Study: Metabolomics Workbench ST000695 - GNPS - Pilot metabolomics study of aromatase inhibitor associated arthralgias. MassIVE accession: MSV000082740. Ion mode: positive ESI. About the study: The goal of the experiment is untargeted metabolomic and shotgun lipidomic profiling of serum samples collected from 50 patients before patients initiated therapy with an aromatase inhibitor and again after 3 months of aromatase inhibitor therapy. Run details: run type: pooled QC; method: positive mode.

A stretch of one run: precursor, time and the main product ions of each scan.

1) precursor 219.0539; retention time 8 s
-----
71.948 | 44
98.970 | 1000
116.981 | 65
158.004 | 43
158.987 | 328
159.024 | 168
176.998 | 110
177.038 | 50
203.132 | 56
-----

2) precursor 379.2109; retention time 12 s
-----
98.974 | 50
101.060 | 51
149.024 | 324
154.934 | 47
172.943 | 141
196.940 | 71
214.953 | 1000
232.966 | 241
251.195 | 80
256.966 | 314
257.002 | 213
258.884 | 41
258.937 | 102
258.961 | 224
274.984 | 63
276.980 | 63
290.937 | 86
318.892 | 68
318.955 | 237
319.005 | 45
319.030 | 90
326.227 | 445
344.237 | 211
362.235 | 120
362.260 | 132
-----

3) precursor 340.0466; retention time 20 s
-----
71.033 | 152
73.031 | 88
88.060 | 129
90.057 | 90
177.033 | 346
179.030 | 1000
181.027 | 280
232.032 | 116
234.024 | 68
287.026 | 136
-----

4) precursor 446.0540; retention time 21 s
-----
88.061 | 75
177.043 | 763
179.040 | 1000
179.822 | 47
181.036 | 231
194.070 | 49
196.073 | 61
230.048 | 92
232.041 | 143
234.038 | 63
249.076 | 43
283.046 | 217
285.045 | 663
287.043 | 461
336.057 | 80
338.049 | 651
339.049 | 133
340.047 | 716
342.054 | 95
391.052 | 59
393.045 | 56
429.228 | 40
444.056 | 71
446.060 | 41
-----

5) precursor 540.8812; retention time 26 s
-----
112.895 | 142
114.893 | 200
136.935 | 34
136.942 | 162
218.936 | 52
218.944 | 87
262.759 | 57
263.056 | 38
270.831 | 39
278.904 | 410
284.978 | 79
294.873 | 593
294.928 | 50
300.946 | 142
344.764 | 87
360.743 | 67
360.909 | 134
376.875 | 114
398.915 | 94
400.922 | 47
442.727 | 49
442.742 | 25
442.894 | 259
442.911 | 60
458.871 | 309
458.894 | 113
540.878 | 1000
-----

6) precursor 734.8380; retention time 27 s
-----
112.894 | 79
136.940 | 69
202.966 | 61
218.946 | 32
234.916 | 65
234.926 | 33
276.901 | 133
292.876 | 552
300.948 | 130
308.840 | 141
316.920 | 328
374.875 | 103
390.846 | 84
456.882 | 461
472.853 | 184
480.930 | 187
496.895 | 48
538.860 | 99
554.855 | 406
554.902 | 25
562.919 | 76
578.905 | 334
636.850 | 256
652.831 | 245
734.842 | 1000
-----

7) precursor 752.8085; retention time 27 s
-----
112.894 | 141
136.939 | 119
212.870 | 55
218.939 | 42
220.945 | 56
278.898 | 79
292.877 | 316
294.878 | 548
300.948 | 49
310.844 | 75
316.917 | 135
316.927 | 34
318.915 | 98
340.890 | 52
376.865 | 37
376.874 | 83
392.909 | 131
398.918 | 94
458.875 | 182
474.845 | 479
490.843 | 126
512.884 | 86
554.866 | 321
556.834 | 88
556.857 | 220
556.895 | 22
572.824 | 234
572.845 | 158
578.889 | 23
652.824 | 121
654.826 | 489
654.846 | 109
654.887 | 193
703.424 | 75
752.808 | 1000
-----

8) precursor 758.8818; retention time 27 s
-----
136.940 | 148
202.971 | 33
218.943 | 219
234.916 | 134
284.976 | 48
300.945 | 313
316.919 | 655
332.897 | 70
382.946 | 63
398.922 | 194
414.898 | 90
464.948 | 37
480.755 | 34
480.928 | 556
496.903 | 296
562.917 | 146
562.938 | 122
578.899 | 766
594.880 | 201
660.910 | 265
758.887 | 1000
-----

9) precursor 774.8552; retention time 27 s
-----
136.941 | 144
218.944 | 246
234.917 | 158
300.946 | 215
316.920 | 667
332.896 | 147
398.921 | 214
414.899 | 203
480.928 | 234
496.899 | 626
512.871 | 123
578.903 | 492
594.877 | 640
610.853 | 168
676.884 | 303
774.854 | 1000
-----

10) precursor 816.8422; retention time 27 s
-----
112.896 | 170
136.943 | 213
218.941 | 308
234.924 | 147
276.894 | 53
284.966 | 81
292.880 | 617
300.946 | 613
308.855 | 113
316.920 | 657
332.898 | 219
374.876 | 139
382.948 | 188
400.922 | 64
440.916 | 286
456.878 | 726
480.921 | 369
538.889 | 353
546.801 | 337
554.845 | 189
554.867 | 547
572.822 | 153
578.894 | 77
636.871 | 918
636.997 | 162
652.853 | 327
660.914 | 62
718.820 | 43
718.834 | 129
718.862 | 254
718.896 | 343
783.792 | 336
816.839 | 1000
-----

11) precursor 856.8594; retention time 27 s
-----
136.942 | 69
202.974 | 26
218.942 | 161
234.914 | 94
300.946 | 212
316.920 | 431
332.891 | 116
382.952 | 76
398.922 | 194
414.893 | 81
464.957 | 109
480.930 | 446
496.898 | 460
562.752 | 33
562.775 | 42
562.908 | 42
562.933 | 112
578.816 | 27
578.901 | 596
586.814 | 32
594.877 | 203
660.897 | 238
676.882 | 283
692.854 | 48
758.884 | 544
774.868 | 32
774.887 | 35
856.862 | 1000
-----

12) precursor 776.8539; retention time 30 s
-----
136.942 | 95
176.884 | 180
218.937 | 240
234.914 | 331
300.948 | 375
310.842 | 48
316.920 | 639
318.919 | 506
332.891 | 197
334.900 | 99
340.876 | 150
340.884 | 150
356.860 | 153
398.933 | 108
400.921 | 378
401.101 | 216
414.899 | 220
416.903 | 579
480.927 | 178
482.918 | 297
482.951 | 178
496.905 | 241
498.904 | 693
498.923 | 121
514.861 | 61
578.902 | 520
580.866 | 260
580.902 | 163
594.890 | 593
596.871 | 396
618.829 | 134
618.840 | 269
618.851 | 134
716.799 | 217
716.831 | 361
776.860 | 1000
-----

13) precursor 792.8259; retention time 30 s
-----
136.943 | 208
147.102 | 130
189.147 | 49
234.924 | 737
236.914 | 329
316.913 | 539
340.887 | 657
356.850 | 505
414.889 | 290
438.866 | 447
498.896 | 159
512.882 | 323
514.851 | 81
514.875 | 323
530.990 | 246
594.862 | 174
594.903 | 347
596.867 | 1000
612.870 | 353
634.837 | 538
732.788 | 96
789.923 | 700
792.814 | 601
-----

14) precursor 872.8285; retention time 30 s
-----
136.939 | 63
224.990 | 53
234.916 | 164
316.921 | 857
340.878 | 66
414.898 | 436
480.930 | 352
496.907 | 477
512.855 | 242
512.922 | 242
578.906 | 858
594.886 | 1000
676.870 | 93
692.836 | 281
774.851 | 496
774.892 | 99
-----

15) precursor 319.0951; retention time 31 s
-----
94.931 | 149
136.940 | 519
138.938 | 975
160.905 | 63
176.875 | 49
218.944 | 259
218.962 | 52
220.924 | 44
220.942 | 343
220.956 | 43
236.918 | 315
274.909 | 196
319.099 | 1000
-----

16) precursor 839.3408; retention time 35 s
-----
425.136 | 274
453.168 | 1000
839.339 | 108
-----

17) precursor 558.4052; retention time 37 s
-----
59.051 | 109
89.061 | 56
117.090 | 96
143.119 | 45
144.101 | 232
159.146 | 122
175.131 | 59
203.158 | 127
233.173 | 68
541.389 | 1000
541.412 | 339
-----

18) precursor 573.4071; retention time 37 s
-----
59.052 | 42
453.166 | 198
513.181 | 1000
573.411 | 242
-----

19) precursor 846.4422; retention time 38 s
-----
119.086 | 108
281.139 | 65
415.212 | 1000
432.238 | 393
846.443 | 148
-----

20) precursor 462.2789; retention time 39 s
-----
119.086 | 210
120.088 | 130
121.094 | 51
135.080 | 61
136.084 | 48
194.119 | 78
224.108 | 22
283.142 | 41
399.219 | 31
416.213 | 74
417.217 | 543
445.210 | 112
445.298 | 40
462.276 | 1000
-----

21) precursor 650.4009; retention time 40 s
-----
119.086 | 79
219.174 | 531
281.135 | 25
415.211 | 516
432.236 | 197
437.189 | 35
438.209 | 27
453.164 | 35
454.175 | 45
455.168 | 31
456.171 | 126
650.407 | 1000
-----

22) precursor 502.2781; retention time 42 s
-----
88.077 | 165
119.087 | 125
129.052 | 14
135.082 | 9
415.213 | 142
485.298 | 18
502.279 | 1000
-----

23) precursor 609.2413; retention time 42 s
-----
116.967 | 88
195.036 | 1000
609.239 | 367
-----

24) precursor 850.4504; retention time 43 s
-----
119.085 | 187
120.089 | 127
135.078 | 45
281.135 | 75
282.143 | 44
415.213 | 299
416.214 | 756
417.216 | 1000
418.221 | 690
419.223 | 298
432.233 | 109
433.239 | 385
434.242 | 542
435.243 | 303
436.245 | 218
437.187 | 48
438.191 | 47
453.169 | 56
833.565 | 83
-----

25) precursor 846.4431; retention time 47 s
-----
119.086 | 89
281.138 | 55
415.211 | 1000
432.238 | 352
846.441 | 118
-----

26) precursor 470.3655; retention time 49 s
-----
59.053 | 49
101.095 | 19
103.076 | 18
115.110 | 19
145.123 | 27
159.138 | 101
173.151 | 23
189.147 | 20
203.165 | 17
205.140 | 24
217.186 | 40
231.197 | 19
393.257 | 16
453.305 | 19
453.341 | 391
461.836 | 31
470.368 | 1000
-----

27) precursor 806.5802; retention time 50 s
-----
145.126 | 7
159.138 | 7
203.165 | 9
217.176 | 5
392.165 | 6
392.278 | 9
437.194 | 110
438.198 | 125
789.563 | 16
804.016 | 6
806.581 | 1000
-----

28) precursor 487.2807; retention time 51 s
-----
59.062 | 202
119.087 | 13
442.190 | 49
487.281 | 1000
-----

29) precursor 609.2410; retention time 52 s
-----
116.969 | 84
195.036 | 1000
609.242 | 252
-----

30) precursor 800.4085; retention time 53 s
-----
119.086 | 121
281.142 | 48
313.118 | 154
369.183 | 607
386.210 | 213
415.212 | 1000
432.239 | 302
800.405 | 148
-----

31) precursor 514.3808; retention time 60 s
-----
59.053 | 16
89.065 | 17
100.114 | 339
119.085 | 121
133.066 | 27
133.084 | 26
135.079 | 70
177.113 | 30
189.023 | 14
207.030 | 20
229.068 | 21
259.224 | 17
281.146 | 29
371.225 | 47
415.210 | 273
454.152 | 35
456.290 | 45
461.356 | 23
469.270 | 15
479.376 | 15
497.231 | 23
497.346 | 31
497.373 | 179
505.863 | 39
514.385 | 1000
-----

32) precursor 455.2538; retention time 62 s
-----
59.063 | 263
120.090 | 20
455.257 | 1000
-----

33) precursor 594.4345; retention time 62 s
-----
59.054 | 23
87.080 | 19
89.063 | 69
103.081 | 7
159.138 | 25
189.151 | 41
195.033 | 41
203.162 | 24
205.138 | 38
217.186 | 10
281.166 | 22
293.190 | 34
307.728 | 23
495.373 | 15
534.380 | 69
577.258 | 48
577.282 | 48
585.919 | 121
594.434 | 1000
-----

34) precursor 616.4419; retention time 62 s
-----
59.052 | 10
89.060 | 33
101.063 | 14
133.088 | 28
145.121 | 6
147.103 | 26
159.136 | 15
159.143 | 7
177.118 | 20
191.137 | 15
203.159 | 12
205.139 | 12
274.273 | 18
421.307 | 11
459.270 | 17
459.285 | 40
557.162 | 130
599.442 | 99
607.932 | 53
616.450 | 1000
-----

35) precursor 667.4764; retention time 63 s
-----
59.052 | 36
89.057 | 21
133.090 | 43
145.126 | 14
203.155 | 24
230.255 | 34
235.157 | 43
473.256 | 61
473.277 | 24
658.964 | 106
667.477 | 1000
-----

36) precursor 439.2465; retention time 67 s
-----
59.064 | 122
119.085 | 1000
133.066 | 551
195.038 | 185
214.962 | 584
223.169 | 60
239.158 | 308
256.956 | 192
256.967 | 128
261.115 | 343
303.188 | 208
305.175 | 232
439.249 | 320
-----

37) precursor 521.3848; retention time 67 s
-----
59.055 | 48
159.143 | 103
173.155 | 30
175.138 | 40
177.114 | 71
195.033 | 130
217.108 | 101
218.103 | 62
233.171 | 35
256.967 | 49
279.225 | 38
351.232 | 43
400.977 | 91
447.171 | 113
448.147 | 48
448.179 | 169
458.304 | 65
461.209 | 65
476.233 | 50
504.212 | 154
504.241 | 646
504.286 | 60
512.857 | 52
512.877 | 198
512.902 | 91
521.382 | 1000
-----

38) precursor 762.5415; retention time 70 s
-----
59.052 | 12
133.087 | 35
191.129 | 31
762.544 | 1000
-----

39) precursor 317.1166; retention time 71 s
-----
58.072 | 39
71.086 | 43
98.106 | 63
98.979 | 38
124.115 | 28
136.930 | 44
246.230 | 79
256.963 | 273
264.237 | 195
274.980 | 40
282.251 | 428
300.259 | 131
317.114 | 1000
-----

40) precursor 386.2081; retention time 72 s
-----
57.072 | 87
119.087 | 119
145.103 | 62
159.081 | 208
159.116 | 65
161.138 | 66
173.132 | 274
187.111 | 71
201.127 | 203
215.141 | 533
219.138 | 399
236.140 | 53
313.119 | 1000
333.274 | 79
369.178 | 294
369.212 | 339
369.288 | 50
386.212 | 389
-----
